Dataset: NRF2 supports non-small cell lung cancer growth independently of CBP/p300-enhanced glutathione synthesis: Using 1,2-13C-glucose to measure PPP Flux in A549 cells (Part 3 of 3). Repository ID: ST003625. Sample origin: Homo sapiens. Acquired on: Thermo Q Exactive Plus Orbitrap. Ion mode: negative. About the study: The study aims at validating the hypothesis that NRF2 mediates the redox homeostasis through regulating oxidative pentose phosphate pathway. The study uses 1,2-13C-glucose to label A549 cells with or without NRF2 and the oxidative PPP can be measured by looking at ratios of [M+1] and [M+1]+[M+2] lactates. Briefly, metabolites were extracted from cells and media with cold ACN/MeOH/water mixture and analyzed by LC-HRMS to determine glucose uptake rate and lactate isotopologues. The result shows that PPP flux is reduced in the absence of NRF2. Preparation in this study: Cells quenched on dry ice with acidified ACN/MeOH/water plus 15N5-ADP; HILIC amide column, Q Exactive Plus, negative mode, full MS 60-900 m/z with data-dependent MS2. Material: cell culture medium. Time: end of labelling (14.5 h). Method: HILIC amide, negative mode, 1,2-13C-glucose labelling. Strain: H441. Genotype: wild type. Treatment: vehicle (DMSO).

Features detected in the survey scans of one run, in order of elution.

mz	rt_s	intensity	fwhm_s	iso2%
164.071	189	7.4e5	6	-
216.030	189	1.5e5	6	-
146.045	189	1.0e5	3	-
182.031	189	3.0e5	2	-
128.034	189	2.1e5	5	-
99.924	190	3.0e5	3	-
171.065	190	6.7e5	2	-
62.020	190	1.9e5	44	-
61.972	190	1.6e5	3	-
116.887	190	1.4e5	2	-
200.986	190	1.3e5	2	-
129.018	190	9.7e4	2	-
96.968	190	9.4e4	12	-
125.899	190	1.7e5	4	-
127.075	190	1.4e5	3	-
187.097	190	2.0e5	4	-
127.025	190	1.1e5	3	-
401.078	191	1.4e5	12	-
302.055	191	1.9e5	43	-
212.090	191	1.8e5	4	-
99.924	191	2.7e5	2	-
129.018	192	9.3e4	3	-
200.056	192	1.2e5	3	-
173.045	193	1.4e5	3	-
125.899	193	1.5e5	5	-
123.901	193	5.0e5	21	-
253.217	193	9.0e4	7	-
248.849	194	1.8e5	3	-
118.926	195	6.9e5	55	-
99.924	195	2.7e5	8	-
116.923	195	1.6e5	9	-
116.968	195	1.8e5	10	-
123.901	196	5.7e5	7	-
243.055	196	2.0e5	5	-
100.003	196	1.7e5	3	-
201.534	196	1.1e5	2	-
217.029	196	7.8e5	7	-
113.023	196	2.5e5	7	-
278.981	196	1.3e5	4	-
297.153	196	1.0e5	8	-
116.886	196	1.7e5	5	-
217.011	196	1.6e5	27	-
148.905	196	1.3e5	16	-
404.077	196	1.1e5	2	-
125.899	196	1.8e5	3	-
302.000	196	1.4e5	3	-
201.113	196	9.2e4	3	-
185.081	196	8.3e4	21	-
71.013	197	3.0e5	9	-
203.990	197	1.1e5	10	-
288.076	197	1.0e5	9	-
269.088	197	8.5e4	7	-
308.099	197	1.2e5	4	-
217.011	197	1.8e5	2	-
218.033	197	9.2e4	6	-
179.055	197	6.5e5	7	-
131.090	197	3.1e5	11	-
143.034	197	1.5e5	7	-
295.920	197	1.1e5	6	-
202.987	198	1.3e6	65	-
248.846	198	2.3e5	6	-
161.045	198	1.8e5	5	-
216.036	198	1.7e5	5	-
125.899	198	2.2e5	2	-
227.960	198	9.2e4	5	-
116.933	198	3.1e5	6	-
213.149	198	1.2e5	31	-
134.046	199	6.2e5	10	-
169.876	199	4.7e5	45	-
115.075	199	2.1e5	67	-
355.978	199	1.4e5	20	-
155.070	199	9.6e4	3	-
360.977	199	8.8e4	21	-
95.951	199	6.9e5	32	-
116.923	199	1.5e5	7	-
216.992	199	9.9e4	6	-
131.034	200	7.3e5	3	-
121.040	200	3.7e5	7	-
118.932	200	2.5e5	27	-
87.019	200	1.0e5	5	-
171.065	200	5.2e5	6	-
124.983	200	1.2e5	10	-
121.039	200	4.1e5	1	-
233.924	200	1.4e5	13	-
127.075	200	1.4e5	6	-
270.889	200	1.1e5	14	-
227.165	200	9.3e4	10	-
200.986	201	9.6e4	3	-
217.011	201	1.9e5	5	-
125.899	201	1.7e5	3	-
375.098	201	9.2e4	14	-
313.931	201	1.1e6	46	-
350.860	201	2.5e5	35	-
137.034	201	2.2e5	20	-
169.873	201	1.3e5	42	-
339.327	201	8.4e4	5	-
140.985	202	4.1e5	20	-
116.924	202	1.2e5	2	-
279.997	202	9.2e4	5	-
121.039	202	4.3e5	1	-
99.924	202	2.6e5	8	-
116.923	202	1.7e5	3	-
95.980	202	1.0e5	6	-
95.951	202	7.0e5	40	-
374.992	202	3.5e5	50	-
116.933	202	3.0e5	4	-
249.099	203	2.2e5	8	-
116.968	203	1.8e5	8	-
297.280	203	9.6e4	12	-
314.930	203	4.8e5	34	-
116.923	203	1.5e5	2	-
158.988	203	1.2e5	10	-
89.940	203	9.6e4	17	-
121.039	203	4.9e5	1	-
292.891	203	1.6e5	20	-
273.883	203	3.7e5	38	-
224.027	203	1.6e5	5	-
125.899	204	2.1e5	2	-
116.888	204	1.1e5	4	-
244.094	204	9.8e4	3	-
121.039	204	5.7e5	2	-
170.990	204	1.0e5	4	-
217.106	204	8.3e4	9	-
311.020	205	4.4e5	12	-
122.032	205	8.3e4	16	-
433.067	205	2.1e5	11	-
315.928	205	1.8e5	11	-
61.972	205	1.5e5	4	-
141.010	205	1.1e5	3	-
187.097	206	4.7e5	3	-
116.034	206	1.5e5	3	-
141.070	206	1.2e5	8	-
134.046	206	7.0e5	9	-
121.039	206	5.9e5	4	-
310.902	206	2.1e5	24	-
116.923	206	1.4e5	5	-
132.922	207	4.1e5	25	-
202.025	207	1.7e5	18	-
167.877	207	5.2e5	106	-
148.043	207	2.3e5	4	-
391.908	207	1.8e5	14	-
141.010	207	1.4e5	6	-
148.969	207	9.3e4	3	-
432.083	207	8.6e4	4	-
248.847	207	2.0e5	7	-
116.886	207	1.5e5	3	-
140.961	207	1.5e5	2	-
392.907	207	1.1e5	4	-
312.023	207	1.0e5	11	-
347.545	207	1.5e5	3	-
119.946	207	1.5e5	8	-
234.958	207	1.0e5	8	-
124.006	208	3.2e5	3	-
156.943	208	2.0e5	32	-
217.011	208	1.9e5	3	-
272.062	208	8.4e4	5	-
125.899	209	2.4e5	4	-
249.102	209	2.0e5	5	-
203.022	209	2.0e5	23	-
141.070	209	1.6e5	2	-
116.968	209	1.5e5	4	-
95.980	209	1.2e5	2	-
199.987	209	8.5e4	24	-
201.025	209	1.2e6	66	-
116.933	209	3.2e5	3	-
216.030	209	2.9e5	12	-
116.887	209	1.4e5	2	-
216.900	209	9.4e4	8	-
115.030	210	1.2e6	1	-
217.011	210	2.1e5	3	-
115.039	210	6.7e5	175	-
347.043	210	2.0e5	1	-
283.028	210	1.2e5	2	-
159.938	210	3.8e5	60	-
359.014	210	9.5e4	11	-
217.106	210	9.3e4	12	-
94.028	210	9.1e4	24	-
63.991	211	2.0e5	21	-
141.070	211	1.7e5	2	-
187.009	211	1.2e5	6	-
60.019	211	3.3e5	5	-
217.048	211	3.0e5	4	-
220.039	211	1.7e5	6	-
116.923	211	1.3e5	4	-
456.995	211	1.2e5	15	-
339.327	211	1.1e5	4	-
123.901	211	6.5e5	32	-
284.990	211	1.8e5	26	-
271.094	211	1.6e5	5	-
219.044	211	1.3e5	6	-
71.013	212	5.8e5	3	-
245.061	212	4.5e5	6	-
125.899	212	2.5e5	4	-
244.066	212	1.7e5	5	-
140.963	212	1.5e5	3	-
244.068	212	1.3e5	5	-
197.154	212	1.1e5	3	-
298.142	212	1.0e5	4	-
181.070	212	6.8e5	5	-
184.009	212	1.6e5	15	-
132.037	212	1.3e5	6	-
116.070	212	9.6e5	6	-
134.046	213	6.4e5	3	-
147.945	213	2.3e5	31	-
141.010	213	1.9e5	5	-
116.923	213	1.5e5	5	-
216.992	213	1.3e5	19	-
116.933	213	3.7e5	6	-
143.034	213	1.5e5	6	-
263.985	213	1.4e5	3	-
114.026	213	2.0e5	4	-
161.044	213	1.6e5	6	-
151.051	213	1.4e5	4	-
71.013	214	7.7e5	4	-
215.032	214	7.1e5	6	-
112.039	214	1.3e5	27	-
87.035	214	1.3e5	5	-
141.007	214	9.2e4	1	-
273.101	214	8.4e4	6	-
242.051	214	7.0e5	6	-
113.023	214	2.3e5	6	-
97.019	214	1.6e5	3	-
150.048	214	1.4e5	4	-
300.009	214	1.1e5	7	-
145.041	214	1.0e6	5	-
117.018	214	9.4e5	11	-
101.023	214	8.7e5	6	-
114.055	214	7.6e5	4	-
73.019	214	6.6e5	6	-
179.055	214	6.1e5	6	-
103.030	214	4.7e5	6	-
220.995	214	3.8e5	64	-
87.007	214	3.3e5	8	-
124.065	214	3.1e5	6	-
224.068	214	2.9e5	5	-
227.068	214	2.8e5	6	-
240.099	214	2.0e5	3	-
248.845	214	1.8e5	7	-
127.030	214	1.3e5	6	-
116.923	214	1.2e5	4	-
239.077	214	1.2e5	3	-
371.118	214	1.2e5	3	-
112.998	214	1.0e5	18	-
137.026	214	8.7e4	21	-
255.063	214	8.4e4	5	-
280.988	214	6.6e5	7	-
133.041	214	3.2e5	5	-
125.899	214	2.4e5	3	-
246.062	214	2.3e5	6	-
86.031	214	1.8e5	6	-
128.003	214	1.1e5	17	-
72.016	214	1.1e5	5	-
185.045	214	9.7e4	4	-
223.073	214	9.5e4	9	-
186.099	215	9.1e5	6	-
246.121	215	2.5e5	7	-
117.048	215	1.7e5	6	-
92.042	215	1.1e5	4	-
62.984	215	1.1e5	9	-
185.081	215	8.6e4	2	-
283.077	215	8.3e4	6	-
222.076	215	1.2e6	7	33
248.089	215	1.4e5	6	-
93.048	215	1.0e5	6	-
286.025	215	1.0e5	4	-
166.076	215	9.2e4	3	-
249.095	215	1.2e6	6	-
60.019	215	2.3e5	1	-
221.070	215	1.4e5	7	-
167.082	215	1.2e5	6	-
116.042	215	1.1e5	8	-
134.046	216	6.3e5	1	-
185.093	216	1.4e5	6	-
189.050	216	1.1e5	3	-
169.876	216	4.3e5	25	-
111.019	216	1.7e5	52	-
141.010	216	2.0e5	6	-
118.029	217	2.6e5	37	-
141.069	217	2.3e5	7	-
122.023	217	9.6e4	12	-
216.994	217	9.5e4	1	-
125.899	217	2.2e5	7	-
157.544	217	9.7e4	4	-
201.534	218	3.1e5	6	-
174.992	218	2.1e5	64	-
171.873	218	2.0e5	37	-
232.924	218	8.3e5	48	-
134.046	218	6.6e5	23	-
217.011	218	2.6e5	2	-
141.020	218	2.3e5	6	-
404.077	218	2.2e5	5	-
292.891	218	1.7e5	12	-
116.923	218	1.4e5	4	-
179.539	218	1.2e5	4	-
140.961	218	2.5e5	9	-
141.010	218	2.1e5	2	-
110.023	218	1.0e5	14	-
234.921	218	1.0e5	15	-
193.013	218	9.2e4	10	-
216.899	218	8.6e4	8	-
327.057	219	1.7e5	31	-
126.055	219	8.8e4	14	-
342.062	219	6.4e5	4	-
173.081	219	2.8e5	4	-
99.924	219	2.4e5	7	-
152.999	219	1.2e5	2	-
171.065	219	6.5e5	4	-
125.899	219	2.6e5	7	-
119.946	219	1.6e5	15	-
217.012	219	1.6e5	3	-
127.075	219	1.5e5	5	-
290.894	219	1.2e5	4	-
217.107	219	9.1e4	2	-
446.099	220	9.7e4	9	-
209.004	220	8.8e4	17	-
432.084	220	8.3e4	12	-
116.933	220	3.3e5	4	-
141.022	220	2.5e5	25	-
286.912	220	2.3e5	15	-
62.003	220	1.8e5	3	-
131.070	220	1.1e5	15	-
141.070	221	2.4e5	3	-
346.260	221	8.4e4	4	-
219.006	221	2.6e5	36	-
116.923	221	1.6e5	6	-
159.029	221	1.6e5	7	-
158.008	221	8.9e4	8	-
217.011	222	2.3e5	1	-
140.962	222	2.2e5	2	-
248.846	222	1.8e5	3	-
132.867	222	1.1e5	3	-
117.018	222	1.1e6	3	-
284.056	222	1.7e5	6	-
116.886	222	1.7e5	10	-
148.969	222	1.1e5	10	-
166.022	223	2.8e5	29	-
363.056	223	2.3e5	4	-
355.065	223	1.7e5	5	-
233.924	223	1.6e5	16	-
368.871	223	1.1e5	7	-
216.899	223	8.6e4	4	-
154.946	223	9.9e5	45	-
121.028	223	7.7e5	3	-
105.018	223	1.6e5	19	-
217.106	223	8.4e4	4	-
116.968	224	1.6e5	7	-
117.018	224	1.2e6	2	-
116.933	224	3.6e5	4	-
60.031	224	1.7e5	4	-
201.905	224	9.8e4	8	-
301.035	224	8.7e4	11	-
334.054	224	8.6e4	4	-
99.924	225	2.7e5	4	-
141.023	225	2.1e5	3	-
140.961	225	2.5e5	2	-
415.075	225	2.1e5	5	-
448.078	225	1.2e5	5	-
375.098	225	9.5e4	16	-
117.018	225	1.3e6	2	-
218.998	225	1.6e5	8	-
216.899	225	9.3e4	4	-
173.045	226	9.4e5	5	-
189.050	226	2.6e5	5	-
305.023	226	2.3e5	20	-
321.064	226	1.9e5	1	-
143.990	226	1.9e5	16	-
381.009	226	2.8e5	11	-
125.899	226	1.9e5	4	-
188.056	226	3.3e5	4	-
140.963	226	2.2e5	2	-
248.849	226	1.6e5	2	-
127.050	226	8.3e4	10	-
159.065	227	2.5e5	7	-
141.070	227	2.4e5	7	-
415.577	227	1.6e5	5	-
217.106	227	9.2e4	4	-
249.099	227	1.8e5	7	-
116.933	227	3.6e5	3	-
233.978	227	1.8e5	14	-
163.024	227	9.0e4	4	-
116.923	228	1.5e5	8	-
129.055	228	4.6e5	111	-
140.961	228	2.5e5	2	-
125.899	228	2.2e5	3	-
141.010	228	2.0e5	4	-
387.026	228	1.4e5	13	-
152.985	228	1.3e5	2	-
116.924	228	1.3e5	6	-
334.054	228	1.2e5	2	-
248.956	228	1.0e5	3	-
118.926	229	6.3e5	12	-
223.019	229	6.3e5	34	-
401.078	229	2.2e5	7	-
248.846	229	2.0e5	3	-
216.899	229	8.7e4	4	-
187.060	229	1.6e5	10	-
122.023	229	9.3e4	6	-
420.072	229	2.6e5	10	-
401.579	229	1.2e5	3	-
217.107	229	8.5e4	3	-
